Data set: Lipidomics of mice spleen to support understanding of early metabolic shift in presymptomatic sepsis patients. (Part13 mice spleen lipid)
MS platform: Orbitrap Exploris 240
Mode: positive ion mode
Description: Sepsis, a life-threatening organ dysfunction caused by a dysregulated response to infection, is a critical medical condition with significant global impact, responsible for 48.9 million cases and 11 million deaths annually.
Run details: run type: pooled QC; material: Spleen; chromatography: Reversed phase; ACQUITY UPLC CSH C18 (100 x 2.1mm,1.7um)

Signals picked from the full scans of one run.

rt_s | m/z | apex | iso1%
368 | 227.451 | 2.8e6 | -
368 | 212.810 | 2.5e6 | -
368 | 227.022 | 2.5e6 | -
368 | 212.937 | 2.0e6 | -
369 | 429.089 | 6.0e6 | -
369 | 852.388 | 5.7e6 | -
369 | 212.566 | 5.6e6 | -
369 | 212.559 | 3.0e6 | -
369 | 447.118 | 2.8e6 | -
369 | 248.059 | 2.7e6 | -
369 | 213.315 | 2.2e6 | -
369 | 629.196 | 1.7e6 | -
370 | 895.302 | 7.4e6 | -
370 | 865.269 | 3.3e6 | 79
370 | 876.265 | 3.1e6 | -
370 | 341.018 | 2.7e6 | -
370 | 901.262 | 2.7e6 | -
370 | 229.001 | 1.8e6 | -
370 | 223.064 | 5.0e6 | -
370 | 281.051 | 4.7e6 | -
370 | 297.082 | 3.5e6 | -
370 | 415.037 | 2.4e6 | -
371 | 883.279 | 7.4e6 | -
371 | 463.130 | 2.8e6 | -
372 | 896.297 | 3.4e6 | 48
374 | 876.179 | 1.2e6 | -
375 | 519.139 | 5.7e6 | 39
375 | 609.189 | 3.2e6 | -
375 | 610.190 | 2.2e6 | 47
375 | 669.155 | 8.9e5 | -
375 | 504.108 | 7.0e5 | -
375 | 655.247 | 9.9e5 | -
375 | 718.538 | 9.1e5 | -
375 | 239.095 | 7.2e5 | -
376 | 582.472 | 2.1e6 | -
377 | 723.143 | 7.3e6 | 65
377 | 709.168 | 2.0e6 | -
377 | 565.072 | 1.8e6 | 42
377 | 759.278 | 1.6e6 | -
377 | 751.582 | 8.5e5 | -
377 | 763.183 | 7.8e5 | -
377 | 745.261 | 5.8e6 | -
377 | 579.106 | 4.7e6 | 52
377 | 746.260 | 4.6e6 | 45
377 | 564.075 | 3.0e6 | -
377 | 728.231 | 3.0e6 | -
377 | 729.230 | 2.5e6 | -
377 | 475.003 | 1.6e6 | -
377 | 769.140 | 1.3e6 | -
377 | 760.276 | 1.2e6 | 41
377 | 770.141 | 1.1e6 | 61
377 | 476.004 | 1.1e6 | -
377 | 716.229 | 7.5e5 | -
377 | 717.229 | 6.7e5 | 61
377 | 670.156 | 5.7e5 | -
378 | 727.234 | 1.5e6 | -
378 | 655.195 | 1.4e6 | 66
379 | 563.074 | 4.9e6 | -
379 | 707.169 | 3.3e6 | 72
379 | 758.276 | 2.2e6 | -
379 | 804.160 | 9.1e5 | 45
379 | 637.184 | 7.6e5 | 44
379 | 1043.278 | 7.0e5 | -
379 | 801.161 | 2.4e6 | -
379 | 727.141 | 1.0e6 | -
379 | 710.168 | 1.0e6 | 23
380 | 802.163 | 2.1e6 | -
380 | 877.161 | 8.1e5 | 69
381 | 968.260 | 3.6e6 | 97
381 | 768.553 | 2.6e6 | 54
381 | 841.153 | 2.2e6 | 70
381 | 729.122 | 2.0e6 | 72
381 | 681.473 | 1.1e6 | 44
381 | 954.240 | 1.0e6 | -
381 | 956.245 | 1.0e6 | 61
381 | 740.546 | 9.6e5 | 48
381 | 804.550 | 9.6e5 | 54
381 | 629.193 | 7.2e5 | -
381 | 917.148 | 6.0e5 | -
381 | 862.215 | 5.9e5 | -
381 | 864.227 | 5.7e6 | 74
381 | 940.228 | 2.9e6 | 78
381 | 726.531 | 2.0e6 | 48
381 | 857.129 | 1.7e6 | 72
381 | 926.252 | 8.1e5 | -
381 | 630.190 | 6.9e5 | -
381 | 933.126 | 6.8e5 | 82
381 | 918.150 | 5.9e5 | 86
382 | 927.251 | 8.2e5 | 80
383 | 730.208 | 1.7e6 | 68
383 | 955.242 | 8.2e5 | -
383 | 1016.247 | 7.1e5 | 60
383 | 986.216 | 3.4e6 | 86
383 | 1042.279 | 6.1e5 | -
383 | 1044.278 | 5.8e5 | -
384 | 648.254 | 1.1e6 | 57
384 | 911.219 | 8.7e5 | -
384 | 1014.247 | 7.4e5 | -
384 | 714.507 | 5.1e5 | -
385 | 1015.247 | 7.9e5 | -
